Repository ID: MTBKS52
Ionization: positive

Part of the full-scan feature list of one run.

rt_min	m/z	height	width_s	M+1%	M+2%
16.17	514.516	2.5e1	4	-	-
16.18	598.604	4.1e1	6	37	-
16.18	553.546	4.1e1	4	-	-
16.18	665.667	3.3e1	10	-	-
16.18	535.490	3.0e1	3	-	-
16.18	486.485	2.0e1	8	-	-
16.18	142.991	1.5e1	4	-	-
16.18	524.503	8.1e1	8	-	-
16.18	506.454	4.6e1	4	-	-
16.18	597.604	4.4e1	16	-	-
16.18	661.628	4.1e1	8	-	-
16.18	541.536	4.0e1	7	-	-
16.18	559.487	3.0e1	10	-	-
16.18	470.464	2.5e1	12	-	-
16.18	703.680	2.4e1	8	-	-
16.18	228.197	1.5e1	4	-	-
16.19	338.333	8.1e1	7	-	-
16.19	250.176	6.1e1	5	-	-
16.19	567.562	5.4e1	11	-	-
16.19	520.470	4.8e1	3	-	-
16.19	143.957	4.7e1	16	-	-
16.19	301.286	2.7e1	3	-	-
16.20	664.656	7.6e1	8	-	-
16.20	526.513	6.4e1	5	-	-
16.20	534.495	4.8e1	3	-	-
16.20	649.629	4.6e1	15	-	-
16.20	268.221	3.8e1	3	-	-
16.20	523.491	3.5e1	11	-	-
16.20	675.653	3.5e1	5	-	-
16.20	541.547	3.0e1	6	-	-
16.21	565.539	5.7e1	14	-	-
16.21	663.645	4.6e1	6	-	-
16.21	549.506	3.9e1	6	-	-
16.21	572.507	3.9e1	6	-	-
16.21	721.733	1.5e1	3	-	-
16.22	560.505	6.1e1	16	50	-
16.22	591.550	5.4e1	4	-	-
16.22	631.579	5.2e1	8	-	-
16.22	496.480	4.9e1	12	-	-
16.22	651.623	3.7e1	5	-	-
16.22	547.490	2.7e1	7	-	-
16.22	724.678	2.3e1	7	-	-
16.22	719.678	1.5e1	6	-	-
16.23	494.462	4.2e1	16	-	-
16.23	696.626	2.6e1	5	-	-
16.23	492.453	2.5e1	7	-	-
16.23	383.293	2.3e1	5	-	-
16.24	574.515	6.9e1	22	-	-
16.24	647.614	4.8e1	7	-	-
16.24	573.503	3.5e1	5	-	-
16.24	669.620	2.3e1	10	-	-
16.24	470.458	2.2e1	3	-	-
16.24	397.296	2.1e1	4	-	-
16.24	471.322	1.7e1	5	-	-
16.24	301.141	1.5e1	4	-	-
16.24	610.611	7.9e1	8	-	-
16.24	650.642	7.6e1	16	-	-
16.24	605.560	6.2e1	4	-	-
16.24	579.560	6.0e1	10	-	-
16.24	362.915	3.8e1	9	-	-
16.24	570.591	3.7e1	10	-	-
16.24	556.574	3.6e1	6	-	-
16.24	700.656	3.3e1	4	-	-
16.24	612.507	2.3e1	6	-	-
16.25	678.674	5.7e1	13	-	-
16.25	158.963	5.6e1	10	-	-
16.25	556.557	3.8e1	7	-	-
16.25	687.655	2.8e1	5	-	-
16.25	480.439	2.6e1	7	-	-
16.25	698.636	2.6e1	7	-	-
16.26	524.501	7.2e1	6	-	-
16.26	666.672	5.6e1	11	-	-
16.26	706.699	4.0e1	8	-	-
16.26	518.454	2.3e1	8	-	-
16.26	407.330	2.3e1	8	-	-
16.26	470.470	1.8e1	4	-	-
16.26	760.727	1.7e1	9	-	-
16.26	313.228	1.6e1	4	-	-
16.27	144.980	8.0e1	49	-	-
16.27	624.625	7.8e1	11	-	-
16.27	630.579	7.3e1	5	-	-
16.27	674.649	6.5e1	9	-	-
16.27	265.957	4.7e1	8	-	-
16.27	498.489	4.5e1	8	-	-
16.27	542.550	3.9e1	6	-	-
16.27	482.462	3.0e1	6	-	-
16.28	638.638	7.7e1	15	-	-
16.28	617.576	4.2e1	8	-	-
16.28	659.609	4.1e1	3	-	-
16.28	682.609	3.6e1	5	-	-
16.28	730.701	3.2e1	7	-	-
16.28	657.586	2.8e1	6	-	-
16.28	675.644	2.7e1	4	-	-
16.28	691.684	2.7e1	3	-	-
16.28	667.667	2.0e1	4	-	-
16.28	399.303	1.5e1	2	-	-
16.29	607.577	6.8e1	9	-	-
16.29	617.563	4.9e1	7	-	-
16.29	611.628	3.2e1	4	-	-
16.29	838.793	1.7e1	4	-	-
16.29	393.280	1.6e1	7	-	-
16.29	562.521	8.5e1	30	-	-
16.29	635.617	6.3e1	4	-	-
16.29	609.606	5.2e1	7	-	-
16.29	510.498	5.0e1	5	-	-
16.29	546.489	4.9e1	6	-	-
16.29	484.487	2.5e1	3	-	-
16.30	678.670	6.5e1	8	-	-
16.30	520.470	4.1e1	4	-	-
16.30	661.637	3.9e1	9	-	-
16.30	673.625	3.4e1	3	-	-
16.30	129.983	2.2e1	4	-	-
16.31	577.536	5.9e1	14	-	-
16.31	645.597	4.2e1	8	-	-
16.31	629.559	3.5e1	4	-	-
16.31	535.481	3.4e1	4	-	-
16.31	575.532	3.1e1	3	-	-
16.31	665.666	3.1e1	10	-	-
16.31	624.504	1.7e1	2	-	-
16.32	628.569	5.8e1	7	-	-
16.32	508.477	5.3e1	19	-	-
16.32	589.536	5.1e1	12	-	-
16.32	485.351	2.7e1	5	-	-
16.32	521.473	2.6e1	6	-	-
16.32	468.455	2.2e1	5	-	-
16.32	571.480	1.9e1	8	-	-
16.32	472.473	1.5e1	4	-	-
16.33	610.604	7.8e1	3	-	-
16.33	534.494	6.0e1	8	-	-
16.33	579.552	5.8e1	7	-	-
16.33	319.292	2.5e1	3	-	-
16.33	103.952	2.4e1	4	-	-
16.33	784.736	1.4e1	4	-	-
16.34	648.634	8.1e1	6	59	-
16.34	630.589	7.5e1	3	-	-
16.34	581.569	6.6e1	10	-	-
16.34	520.480	5.9e1	10	-	-
16.34	746.760	1.8e1	3	-	-
16.35	536.503	6.6e1	4	-	-
16.35	534.485	5.4e1	10	-	-
16.35	637.635	5.3e1	5	-	-
16.35	702.665	5.2e1	7	-	-
16.35	512.513	4.4e1	6	-	-
16.35	523.488	2.3e1	3	-	-
16.35	721.708	2.2e1	6	-	-
16.35	507.450	2.2e1	12	-	-
16.35	646.604	7.4e1	5	-	-
16.35	406.324	7.1e1	25	-	-
16.35	607.586	5.9e1	9	-	-
16.35	656.594	5.6e1	4	-	-
16.35	591.553	5.2e1	5	-	-
16.35	647.619	4.3e1	5	-	-
16.35	498.885	3.5e1	4	-	-
16.35	421.315	1.8e1	4	-	-
16.35	483.470	1.7e1	4	-	-
16.35	673.880	1.5e1	5	-	-
16.36	510.490	6.2e1	10	-	-
16.36	574.525	5.6e1	5	-	-
16.36	677.658	3.8e1	14	-	-
16.36	698.635	3.0e1	6	-	-
16.36	511.500	2.6e1	6	-	-
16.36	469.922	1.9e1	5	-	-
16.37	600.533	5.4e1	4	-	-
16.37	553.538	5.4e1	11	-	-
16.37	659.606	4.4e1	5	-	-
16.37	584.597	3.8e1	5	-	-
16.37	575.523	3.7e1	4	-	-
16.37	665.647	3.2e1	4	-	-
16.37	535.492	3.2e1	4	-	-
16.37	712.651	2.9e1	3	-	-
16.38	526.522	6.8e1	19	-	-
16.38	362.926	4.0e1	5	-	-
16.38	517.427	1.9e1	4	-	-
16.38	454.417	1.7e1	4	-	-
16.39	616.567	7.6e1	28	-	-
16.39	621.599	6.0e1	6	-	-
16.39	652.655	5.7e1	10	-	-
16.39	619.577	5.2e1	7	-	-
16.39	623.617	5.0e1	4	-	-
16.39	605.575	4.9e1	4	-	-
16.39	537.507	4.3e1	10	-	-
16.39	532.471	3.5e1	5	-	-
16.39	496.466	3.3e1	2	-	-
16.39	557.478	1.9e1	4	-	-
16.40	600.543	5.6e1	3	-	-
16.40	546.498	4.9e1	5	-	-
16.40	611.621	4.0e1	3	-	-
16.40	657.591	3.4e1	8	-	-
16.40	643.577	3.1e1	6	-	-
16.40	452.299	1.9e1	2	-	-
16.40	567.559	5.7e1	4	-	-
16.40	553.548	4.8e1	6	-	-
16.40	508.477	4.8e1	37	-	-
16.40	441.342	4.5e1	5	-	-
16.40	704.692	4.2e1	8	-	-
16.40	668.671	2.4e1	5	-	-
16.40	145.954	1.8e1	7	-	-
16.41	660.626	7.6e1	21	-	-
16.41	637.632	5.3e1	6	-	-
16.41	631.582	4.5e1	16	-	-
